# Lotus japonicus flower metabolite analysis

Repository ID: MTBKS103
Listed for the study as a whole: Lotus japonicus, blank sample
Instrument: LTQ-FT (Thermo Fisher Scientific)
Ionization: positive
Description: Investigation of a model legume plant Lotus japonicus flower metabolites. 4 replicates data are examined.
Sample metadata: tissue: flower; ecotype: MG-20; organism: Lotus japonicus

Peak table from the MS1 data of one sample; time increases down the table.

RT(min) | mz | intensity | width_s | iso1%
25.27 | 371.133 | 5.1e4 | 8 | -
25.27 | 768.330 | 2.7e4 | 5 | -
25.27 | 550.243 | 2.0e4 | 8 | -
25.28 | 690.319 | 1.1e5 | 5 | 34
25.28 | 319.139 | 4.6e4 | 8 | -
25.28 | 695.275 | 3.8e4 | 6 | -
25.28 | 391.285 | 1.9e4 | 15 | -
25.30 | 520.213 | 7.8e4 | 3 | -
25.30 | 519.208 | 9.7e4 | 9 | -
25.30 | 673.293 | 5.1e4 | 6 | 46
25.30 | 872.378 | 2.7e4 | 5 | -
25.31 | 541.191 | 3.3e4 | 5 | -
25.31 | 536.234 | 1.3e5 | 8 | -
25.31 | 874.372 | 1.0e5 | 6 | 44
25.31 | 590.260 | 2.1e4 | 6 | -
25.31 | 239.149 | 1.6e4 | 10 | -
25.33 | 538.229 | 5.6e4 | 7 | -
25.33 | 260.113 | 4.8e4 | 5 | -
25.33 | 879.328 | 2.9e4 | 5 | -
25.33 | 850.430 | 2.9e4 | 5 | -
25.33 | 821.214 | 2.5e4 | 5 | -
25.33 | 833.403 | 1.9e4 | 5 | -
25.34 | 277.139 | 8.2e4 | 3 | -
25.36 | 344.134 | 2.6e4 | 7 | -
25.36 | 506.130 | 2.2e4 | 4 | -
25.37 | 746.346 | 2.9e4 | 6 | -
25.37 | 729.319 | 2.3e4 | 5 | -
25.37 | 681.278 | 2.2e4 | 7 | -
25.37 | 261.131 | 1.5e4 | 5 | -
25.37 | 616.356 | 1.4e4 | 5 | -
25.39 | 667.299 | 1.1e5 | 7 | 35
25.39 | 751.264 | 2.8e4 | 6 | -
25.40 | 537.239 | 5.1e4 | 2 | -
25.40 | 729.283 | 6.1e4 | 6 | -
25.42 | 711.272 | 4.9e4 | 6 | -
25.43 | 349.181 | 3.4e4 | 3 | -
25.45 | 524.177 | 4.8e4 | 8 | -
25.46 | 327.108 | 7.9e4 | 10 | -
25.48 | 502.105 | 8.7e4 | 4 | -
25.48 | 957.233 | 5.9e4 | 7 | 50
25.48 | 271.188 | 4.0e4 | 28 | -
25.48 | 317.066 | 3.9e4 | 7 | -
25.48 | 240.181 | 2.8e4 | 19 | -
25.50 | 1067.306 | 6.4e4 | 7 | 60
25.50 | 589.179 | 4.5e4 | 4 | -
25.50 | 1085.317 | 4.3e4 | 5 | -
25.50 | 262.129 | 3.2e4 | 51 | -
25.50 | 473.182 | 2.7e4 | 7 | -
25.50 | 261.131 | 1.7e4 | 7 | -
25.51 | 372.258 | 6.9e4 | 3 | -
25.51 | 1107.299 | 8.1e4 | 7 | 55
25.51 | 467.286 | 6.0e4 | 9 | -
25.51 | 559.182 | 5.8e4 | 6 | -
25.51 | 850.430 | 4.1e4 | 6 | -
25.51 | 833.404 | 3.9e4 | 5 | -
25.51 | 1195.389 | 2.6e4 | 4 | -
25.51 | 207.159 | 2.2e4 | 3 | -
25.53 | 1230.428 | 1.1e5 | 6 | 68
25.53 | 629.185 | 6.3e4 | 8 | -
25.53 | 437.144 | 1.7e4 | 5 | -
25.53 | 665.283 | 1.3e4 | 6 | -
25.54 | 266.233 | 1.2e5 | 26 | -
25.54 | 484.312 | 6.3e4 | 8 | -
25.54 | 305.157 | 2.6e4 | 11 | -
25.56 | 550.244 | 5.2e4 | 9 | -
25.56 | 277.140 | 2.2e4 | 22 | -
25.57 | 372.258 | 6.3e4 | 4 | -
25.57 | 379.171 | 5.1e4 | 7 | -
25.57 | 609.182 | 1.3e4 | 5 | -
25.58 | 239.150 | 8.3e4 | 3 | -
25.59 | 249.206 | 9.1e4 | 16 | -
25.59 | 697.309 | 3.0e4 | 7 | -
25.60 | 520.233 | 1.1e5 | 20 | 26
25.62 | 515.213 | 2.4e4 | 6 | -
25.63 | 667.299 | 6.8e4 | 8 | -
25.63 | 271.188 | 3.5e4 | 25 | -
25.63 | 283.175 | 1.7e4 | 9 | -
25.63 | 612.323 | 1.5e4 | 4 | -
25.65 | 626.245 | 5.3e4 | 10 | -
25.66 | 388.254 | 2.6e4 | 15 | -
25.66 | 854.370 | 2.5e4 | 5 | -
25.68 | 609.218 | 4.1e4 | 9 | -
25.68 | 224.186 | 2.4e4 | 19 | -
25.69 | 668.301 | 3.2e4 | 6 | -
25.69 | 684.343 | 3.5e4 | 6 | -
25.69 | 279.155 | 3.2e4 | 25 | -
25.71 | 305.158 | 9.8e4 | 3 | -
25.71 | 551.105 | 4.6e4 | 2 | -
25.71 | 564.259 | 3.2e4 | 11 | -
25.71 | 667.319 | 1.9e4 | 5 | -
25.71 | 207.159 | 1.6e4 | 22 | -
25.72 | 301.138 | 6.7e4 | 3 | -
25.72 | 844.383 | 3.9e4 | 5 | -
25.72 | 690.355 | 2.8e4 | 6 | -
25.72 | 1108.488 | 2.1e4 | 7 | -
25.72 | 848.299 | 1.8e4 | 6 | -
25.74 | 534.248 | 8.3e4 | 16 | -
25.75 | 371.206 | 7.5e4 | 5 | -
25.75 | 239.149 | 2.7e4 | 6 | -
25.77 | 1267.636 | 1.0e5 | 6 | 56
25.77 | 395.204 | 2.7e4 | 6 | -
25.77 | 391.252 | 2.2e4 | 5 | -
25.78 | 249.206 | 7.5e4 | 6 | 19
25.78 | 1109.415 | 3.2e4 | 5 | -
25.78 | 418.280 | 2.9e4 | 7 | -
25.80 | 390.249 | 1.0e5 | 9 | -
25.80 | 649.269 | 1.0e5 | 7 | 26
25.80 | 609.276 | 6.1e4 | 7 | -
25.80 | 837.320 | 4.6e4 | 5 | -
25.80 | 1270.595 | 3.5e4 | 5 | -
25.81 | 946.228 | 1.3e5 | 7 | 48
25.81 | 1091.385 | 9.1e4 | 5 | 66
25.81 | 951.183 | 8.8e4 | 6 | 33
25.81 | 1108.411 | 5.6e4 | 6 | -
25.81 | 510.161 | 2.9e4 | 6 | -
25.81 | 267.236 | 2.1e4 | 9 | -
25.83 | 487.086 | 8.8e4 | 7 | -
25.83 | 333.061 | 3.0e4 | 5 | -
25.84 | 698.325 | 4.3e4 | 6 | -
25.86 | 960.243 | 7.7e4 | 6 | 44
25.86 | 965.199 | 7.6e4 | 6 | 43
25.86 | 1117.365 | 4.9e4 | 8 | 59
25.86 | 371.134 | 3.6e4 | 9 | -
25.88 | 943.217 | 7.4e4 | 6 | 41
25.88 | 300.202 | 5.6e4 | 8 | -
25.88 | 974.259 | 4.9e4 | 6 | -
25.88 | 277.140 | 2.2e4 | 19 | -
25.89 | 473.202 | 1.2e5 | 8 | 20
25.89 | 979.214 | 6.4e4 | 4 | 38
25.89 | 501.101 | 5.0e4 | 6 | -
25.89 | 524.177 | 3.3e4 | 4 | -
25.89 | 239.149 | 1.6e4 | 7 | -
25.91 | 249.206 | 8.2e4 | 7 | -
25.91 | 930.232 | 6.2e4 | 8 | -
25.91 | 435.093 | 4.3e4 | 6 | -
25.91 | 935.187 | 3.2e4 | 5 | -
25.91 | 913.205 | 2.8e4 | 6 | -
25.91 | 1108.487 | 2.1e4 | 13 | -
25.92 | 949.203 | 7.9e4 | 6 | 55
25.92 | 240.181 | 3.2e4 | 9 | -
25.94 | 944.248 | 1.4e5 | 6 | 44
25.95 | 252.217 | 1.1e5 | 6 | -
25.97 | 284.207 | 1.2e5 | 41 | -
25.97 | 897.211 | 4.3e4 | 6 | -
25.97 | 287.055 | 3.8e4 | 7 | -
25.98 | 450.104 | 5.7e4 | 9 | -
25.98 | 916.185 | 2.7e4 | 5 | -
25.98 | 283.175 | 1.7e4 | 10 | -
26.01 | 372.259 | 9.5e4 | 32 | -
26.01 | 471.090 | 1.2e5 | 12 | -
26.01 | 919.161 | 1.8e4 | 5 | -
26.03 | 436.291 | 7.6e4 | 8 | -
26.03 | 942.269 | 4.3e4 | 5 | -
26.03 | 756.273 | 2.4e4 | 7 | -
26.03 | 898.215 | 1.7e4 | 5 | -
26.04 | 328.233 | 1.2e5 | 5 | -
26.04 | 495.169 | 7.4e4 | 5 | -
26.04 | 240.181 | 4.9e4 | 7 | -
26.04 | 464.322 | 3.5e4 | 5 | -
26.06 | 472.094 | 2.7e4 | 10 | -
26.07 | 307.187 | 2.4e4 | 9 | -
26.07 | 1122.505 | 1.7e4 | 7 | -
26.08 | 509.130 | 1.1e5 | 5 | -
26.08 | 279.155 | 6.1e4 | 3 | -
26.09 | 698.324 | 5.3e4 | 7 | 35
26.09 | 1121.576 | 3.0e4 | 7 | -
26.09 | 294.260 | 2.2e4 | 4 | -
26.10 | 510.133 | 2.2e4 | 5 | -
26.12 | 416.191 | 5.5e4 | 2 | -
26.12 | 681.297 | 2.6e4 | 5 | -
26.15 | 760.325 | 3.4e4 | 5 | -
26.15 | 373.263 | 1.6e4 | 5 | -
26.16 | 563.177 | 6.2e4 | 5 | 28
26.16 | 388.160 | 5.4e4 | 7 | -
26.18 | 268.139 | 2.1e4 | 4 | -
26.19 | 980.421 | 3.7e4 | 6 | -
26.19 | 285.210 | 2.5e4 | 14 | -
26.19 | 356.192 | 2.0e4 | 16 | -
26.21 | 260.113 | 4.5e4 | 15 | -
26.21 | 1159.191 | 2.9e4 | 4 | -
26.21 | 494.224 | 2.6e4 | 6 | -
26.22 | 457.075 | 8.4e4 | 11 | -
26.22 | 436.089 | 5.2e4 | 5 | -
26.22 | 344.228 | 3.2e4 | 15 | -
26.22 | 301.140 | 1.7e4 | 10 | -
26.22 | 391.285 | 1.6e4 | 5 | -
26.24 | 416.286 | 3.0e4 | 21 | -
26.24 | 305.171 | 1.9e4 | 5 | -
26.24 | 480.150 | 1.3e5 | 10 | 32
26.24 | 891.161 | 1.3e5 | 8 | 42
26.25 | 303.050 | 6.2e4 | 10 | -
26.27 | 281.066 | 2.9e4 | 9 | -
26.28 | 869.179 | 1.3e5 | 9 | 48
26.28 | 268.139 | 2.2e4 | 5 | -
26.30 | 665.283 | 9.4e4 | 10 | -
26.30 | 1353.636 | 6.4e4 | 9 | 98
26.30 | 1304.270 | 3.2e4 | 3 | -
26.32 | 1099.369 | 2.9e4 | 6 | -
26.33 | 295.267 | 1.1e5 | 6 | -
26.33 | 913.205 | 3.9e4 | 5 | -
